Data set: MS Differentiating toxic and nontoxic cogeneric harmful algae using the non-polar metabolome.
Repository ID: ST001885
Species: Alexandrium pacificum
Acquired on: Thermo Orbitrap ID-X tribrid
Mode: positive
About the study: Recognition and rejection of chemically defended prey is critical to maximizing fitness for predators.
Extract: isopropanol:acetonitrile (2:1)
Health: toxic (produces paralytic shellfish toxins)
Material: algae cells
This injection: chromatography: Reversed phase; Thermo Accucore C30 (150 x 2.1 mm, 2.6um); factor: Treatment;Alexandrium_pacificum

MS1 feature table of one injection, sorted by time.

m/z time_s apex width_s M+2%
804.562 150 9.9e5 7 -
770.557 150 9.2e5 3 -
619.418 150 8.5e5 5 -
784.573 150 8.4e5 3 -
642.494 150 7.6e5 4 -
888.599 150 7.3e5 7 19
430.389 150 6.5e5 4 -
788.567 150 6.1e5 7 -
450.379 150 5.8e5 3 -
614.463 150 4.8e5 4 -
431.384 151 4.2e6 8 -
652.500 151 2.6e6 4 10
407.313 151 1.2e6 3 -
338.342 151 9.7e5 13 -
520.421 151 7.3e5 3 -
886.583 151 5.5e5 6 -
385.331 151 4.7e5 3 -
409.329 151 4.4e6 3 -
510.436 151 1.8e6 3 -
473.431 151 1.5e6 8 -
404.373 151 1.4e6 3 -
244.191 151 7.5e5 4 -
487.447 151 6.6e5 8 -
317.248 151 6.4e5 3 -
405.213 151 6.3e5 24 -
560.452 152 7.2e5 3 -
476.395 152 4.7e5 3 -
500.374 152 1.8e6 3 -
671.513 152 7.7e5 3 32
729.513 152 6.9e5 6 -
950.635 152 6.4e5 3 -
962.648 153 3.9e6 3 25
466.410 153 2.1e6 3 -
934.617 153 1.9e6 4 29
917.591 153 1.7e6 4 31
787.620 153 5.4e5 7 -
608.473 153 1.6e6 3 -
393.300 153 1.5e6 4 -
803.651 154 1.3e6 4 12
312.326 154 1.1e6 5 -
714.446 154 1.0e6 4 -
730.525 155 1.3e6 3 -
422.384 155 1.2e6 4 -
772.572 155 9.8e5 4 -
628.472 155 7.7e5 3 22
786.588 155 6.1e5 3 -
658.468 155 6.0e5 4 -
405.357 155 5.9e5 3 -
789.539 155 5.0e5 3 -
702.494 155 1.6e6 4 -
744.481 155 1.4e6 4 -
707.449 155 5.4e5 4 -
951.507 156 4.0e6 3 -
949.561 156 9.5e5 3 -
776.462 156 2.2e6 3 13
395.388 156 9.7e5 3 -
546.437 157 2.2e6 5 -
678.494 157 2.1e6 4 -
564.447 157 1.2e6 3 -
378.358 157 1.0e6 3 -
706.525 157 8.0e5 3 -
361.331 157 7.6e5 3 -
293.248 157 7.2e5 3 -
436.342 157 2.5e6 5 -
767.509 157 1.5e6 3 95
776.438 157 1.2e6 3 49
869.574 157 9.3e5 4 -
749.797 157 5.8e5 3 -
683.450 158 3.1e6 3 8
826.532 158 9.9e5 2 -
414.442 158 7.5e5 3 -
1044.026 158 7.2e5 2 -
386.410 158 6.1e5 3 -
399.406 158 6.0e5 4 -
753.612 158 3.0e6 4 8
455.334 158 2.4e6 3 -
992.682 158 2.3e6 3 23
385.390 158 2.2e6 3 -
936.569 158 1.9e6 3 27
744.541 158 1.2e6 3 -
681.495 158 8.4e5 2 -
394.301 158 8.3e5 9 -
745.502 158 7.9e5 3 -
711.661 158 6.9e5 2 -
806.534 158 5.8e5 2 -
406.329 158 5.6e5 3 -
284.295 158 5.5e5 3 -
803.544 158 4.7e5 4 -
848.513 159 2.6e6 3 -
754.526 159 2.5e6 3 28
759.481 159 2.1e6 3 -
343.263 159 2.0e6 4 -
704.510 159 1.6e6 4 -
657.497 159 1.4e6 5 27
810.573 159 1.2e6 3 -
335.258 159 1.2e6 3 -
854.635 159 9.6e5 3 -
826.604 159 9.3e5 3 -
645.470 159 8.8e5 4 -
874.529 159 8.3e5 2 -
659.482 159 8.3e5 2 -
637.468 159 6.5e5 4 -
465.430 159 5.5e5 3 -
702.214 159 5.4e5 4 -
990.703 160 1.2e6 4 -
888.599 160 1.1e6 4 -
621.520 160 1.1e6 3 -
709.465 160 1.1e6 3 -
360.290 160 1.1e6 4 -
1051.829 160 9.4e5 2 -
607.436 160 7.7e5 4 -
742.568 160 7.3e5 4 -
818.578 160 5.3e5 3 -
976.599 160 2.1e6 4 31
755.521 160 1.0e6 3 -
1884.058 160 8.5e5 3 73
788.567 160 7.4e5 4 -
173.448 160 6.7e5 5 -
520.421 160 5.9e5 4 -
1018.647 160 5.7e5 4 -
1709.012 160 5.2e5 2 -
880.540 161 1.5e6 3 24
875.584 161 1.1e6 3 -
1032.662 161 5.9e5 3 -
684.484 161 5.2e5 5 -
173.449 161 4.9e5 6 -
756.541 161 2.2e6 5 15
798.588 161 1.8e6 5 17
766.583 161 1.7e6 3 54
812.604 161 1.7e6 4 15
659.450 161 1.6e6 6 20
507.366 161 1.3e6 7 -
660.484 161 1.0e6 8 -
847.666 161 8.2e5 3 -
698.542 161 7.4e5 4 -
974.564 161 5.7e5 4 -
368.425 162 3.9e6 4 -
830.614 162 1.8e6 3 24
864.693 162 1.8e6 3 -
502.410 162 1.2e6 4 -
593.441 162 1.0e6 4 -
655.491 162 5.9e5 4 -
583.415 162 4.6e6 4 8
840.620 162 3.6e6 3 20
654.494 162 1.5e6 5 20
724.557 162 1.3e6 4 -
828.599 162 1.2e6 3 -
708.484 162 1.0e6 7 -
611.452 162 8.3e5 3 -
783.575 162 7.5e5 3 -
279.159 162 6.6e5 14 -
561.415 162 6.4e5 5 -
656.510 163 4.0e6 3 8
416.373 163 3.9e6 4 -
436.342 163 3.7e6 3 -
393.298 163 3.2e6 8 -
698.557 163 3.0e6 3 -
478.389 163 2.3e6 3 -
712.572 163 2.0e6 3 -
492.405 163 1.2e6 3 -
832.572 163 1.1e6 3 -
730.583 163 1.1e6 4 -
654.515 163 9.1e5 3 -
895.664 163 8.9e5 3 18
458.420 163 8.6e5 4 -
792.541 163 6.2e5 3 -
259.190 163 6.0e5 11 -
713.439 163 5.6e5 7 -
665.439 163 7.4e5 8 -
661.465 164 7.3e5 9 -
730.526 164 2.9e6 4 15
746.596 164 2.7e6 3 -
769.574 164 2.0e6 3 -
388.342 164 1.0e6 12 -
744.481 164 8.8e5 4 -
610.489 164 8.8e5 3 -
341.305 164 8.0e5 3 -
788.678 164 7.5e5 3 -
606.509 164 6.6e5 3 -
843.594 164 4.8e5 4 -
445.382 164 4.8e5 3 -
381.298 165 4.5e6 3 -
708.416 165 4.0e6 4 8
643.293 165 3.7e6 2 -
621.311 165 3.6e6 3 -
722.431 165 3.1e6 4 12
666.369 165 2.9e6 4 -
739.606 165 1.6e6 3 -
741.640 165 1.5e6 3 -
792.518 165 1.4e6 4 34
759.651 165 1.4e6 3 -
764.606 165 1.3e6 3 -
715.455 165 1.3e6 4 -
956.543 165 1.2e6 2 -
402.339 165 1.1e6 3 -
359.316 165 1.1e6 3 -
777.455 165 9.3e5 3 -
376.342 165 8.8e5 3 -
637.552 165 7.6e5 3 -
770.668 165 7.2e5 3 -
617.514 165 6.0e5 3 -
697.444 165 5.1e5 10 -
839.563 165 5.0e5 2 -
710.499 166 2.9e6 6 13
772.500 166 2.6e6 3 14
680.531 166 1.2e6 4 -
694.466 166 8.1e5 3 -
1717.049 166 5.3e5 2 -
699.460 166 4.9e5 8 -
1150.794 166 1.3e6 3 30
791.545 166 9.0e5 3 -
331.227 166 8.9e5 4 -
673.502 166 8.3e5 4 -
696.484 166 6.9e5 3 -
668.546 166 5.4e5 3 -
685.487 166 4.7e5 4 -
605.420 167 1.8e6 3 -
1555.921 167 1.6e6 4 58
854.577 167 6.9e5 4 -
868.594 167 5.0e5 3 -
1550.965 167 3.7e6 3 53
642.494 167 3.1e6 4 11
694.504 167 9.1e5 12 -
810.496 167 9.1e5 4 -
1741.049 167 8.7e5 3 61
692.488 167 7.9e5 8 -
647.450 168 2.9e6 6 9
979.539 168 1.3e6 5 -
794.557 168 5.9e5 4 -
836.555 168 4.7e5 3 -
834.588 168 3.5e6 3 23
670.525 168 2.0e6 3 10
972.714 168 1.2e6 3 29
728.567 168 1.1e6 6 -
622.504 168 8.1e5 5 -
662.499 168 6.3e5 6 -
472.436 168 5.7e5 10 -
610.468 168 5.2e5 7 -
869.651 169 1.0e6 7 -
806.557 169 6.9e5 4 -
680.510 169 6.6e5 5 -
708.541 169 6.2e5 4 -
904.693 169 6.2e5 3 -
666.531 169 5.4e5 6 -
367.336 169 1.7e6 4 -
698.557 169 5.1e5 3 -
636.505 170 6.8e5 3 -
884.667 171 8.2e5 3 -
779.471 171 8.0e5 3 -
818.557 171 4.6e6 3 15
774.516 171 3.2e6 3 13
909.679 171 1.8e6 6 20
700.536 171 1.4e6 4 -
588.484 171 1.1e6 4 -
463.378 171 1.1e6 3 -
706.526 171 8.5e5 5 -
623.536 172 2.9e6 3 9
904.724 172 1.8e6 3 18
1004.631 172 1.8e6 5 22
887.697 172 5.5e5 4 -
607.436 172 3.0e6 3 12
868.651 172 2.1e6 3 -
574.468 172 2.0e6 4 -
736.515 172 1.8e6 6 -
813.526 172 1.8e6 3 13
333.242 172 1.4e6 3 -
856.594 172 9.1e5 4 -
769.489 172 8.0e5 4 -
1060.693 172 6.7e5 2 -
870.609 172 6.5e5 4 -
173.449 172 6.1e5 8 -
1002.596 172 5.3e5 5 -
807.445 172 4.9e5 4 -
1554.997 173 3.9e6 3 47
1559.952 173 3.6e6 4 54
712.515 173 2.8e6 6 14
866.672 173 2.2e6 4 16
742.477 173 1.8e6 4 -
744.541 173 1.5e6 3 12
1750.036 173 7.7e5 4 67
850.560 173 7.7e5 4 -
638.499 173 7.0e5 5 -
930.540 173 7.0e5 4 -
812.512 173 6.3e5 5 -
635.467 173 5.7e5 3 -
582.473 173 5.2e5 4 -
340.357 173 1.2e6 4 -
756.541 174 2.8e6 3 14
988.599 174 1.9e6 3 25
840.641 174 1.8e6 3 -
530.442 174 1.3e6 4 -
761.497 174 7.1e5 4 -
1941.123 174 6.7e5 4 -
717.470 174 6.2e5 4 -
173.448 174 5.7e5 6 -
852.620 174 5.6e5 3 -
975.667 174 8.7e5 3 -
720.520 174 6.2e5 9 -
592.478 174 6.0e5 4 -
612.483 175 1.2e6 4 -
784.573 175 9.5e5 6 -
696.520 175 8.0e5 3 -
826.619 175 8.0e5 4 -
880.651 175 6.9e5 4 -
1000.599 175 6.6e5 3 -
436.342 176 1.5e6 12 -
416.373 176 1.0e6 4 -
640.515 176 8.5e5 3 -
740.546 176 8.3e5 4 -
681.368 176 5.6e5 3 -
869.574 176 5.5e5 5 -
957.555 176 2.3e6 3 20
958.698 176 1.1e6 6 -
780.493 176 7.4e5 4 38
722.536 176 5.9e5 8 -
772.572 176 5.4e5 4 -
825.584 177 5.0e5 4 -
932.602 177 5.8e5 3 25
796.615 178 3.2e6 3 13
391.366 178 2.0e6 3 -
759.661 178 1.2e6 7 14
442.473 178 8.3e5 5 -
759.743 178 7.3e5 3 -
800.604 178 7.1e5 3 -
937.557 178 5.1e5 3 -
760.573 178 3.4e6 3 11
414.442 178 1.4e6 5 -
846.609 178 1.0e6 4 -
413.421 178 8.6e5 5 -
871.620 178 8.0e5 3 22
793.487 179 2.7e6 3 12
767.486 179 9.9e5 7 -
464.373 179 9.1e5 6 -
441.298 179 5.2e5 3 -
673.502 179 4.8e5 6 -
836.604 179 3.3e6 3 15
506.420 179 4.7e5 6 -
770.557 180 2.3e6 4 -
419.316 180 1.5e6 9 -
816.562 180 5.8e5 5 -
652.515 180 5.2e5 4 -
762.531 180 3.0e6 6 14
706.719 180 1.7e6 4 10
1607.028 180 1.2e6 3 46
790.562 180 1.1e6 6 -
787.693 180 9.1e5 6 -
696.578 180 8.0e5 7 -
633.452 180 7.5e5 4 -
1611.983 180 7.1e5 3 71
633.509 180 5.9e5 4 -
664.515 180 5.4e5 3 -
1163.881 180 5.2e5 3 -
816.599 181 3.2e6 4 21
801.553 181 3.2e6 3 17
746.536 181 9.5e5 4 15
829.584 181 8.7e5 3 -
1007.860 181 8.2e5 4 25
668.546 181 6.6e5 6 -
771.589 181 6.2e5 3 -
838.527 181 5.3e5 4 -
899.584 181 5.1e5 7 -
752.589 182 4.0e6 4 10
662.499 182 1.6e6 9 -
508.556 182 1.2e6 3 -
1007.570 182 1.2e6 5 -
770.614 182 8.5e5 3 -
774.567 182 5.5e5 4 -
698.557 182 4.9e5 4 -
690.531 182 1.1e6 3 -
824.531 182 5.6e5 3 -
825.534 182 4.9e5 3 -
683.529 183 8.5e5 8 -
756.493 183 7.8e5 4 -
736.573 183 7.1e5 4 -
744.520 183 6.4e5 7 -
978.615 183 3.1e6 4 16
766.619 183 6.8e5 7 -
909.679 184 2.0e6 4 20
802.583 184 1.7e6 5 16
367.336 184 1.7e6 4 -
710.557 184 1.3e6 6 10
752.604 184 1.1e6 6 24
621.473 184 9.3e5 6 -
904.724 184 8.3e5 4 -
712.573 184 6.1e5 6 -
589.446 184 6.1e5 6 -
983.570 184 5.2e5 4 -
639.483 184 1.1e6 4 -
687.481 185 1.1e6 3 11
758.557 185 9.9e5 5 -
660.505 185 7.8e5 4 -
742.583 185 7.7e5 3 -
868.570 185 6.2e5 4 25
441.298 185 6.1e5 3 -
737.472 185 5.5e5 3 -
788.531 185 4.4e6 3 16
338.342 185 3.1e6 4 -
682.525 185 1.9e6 8 -
793.486 185 1.2e6 3 16
1066.652 185 1.0e6 4 26
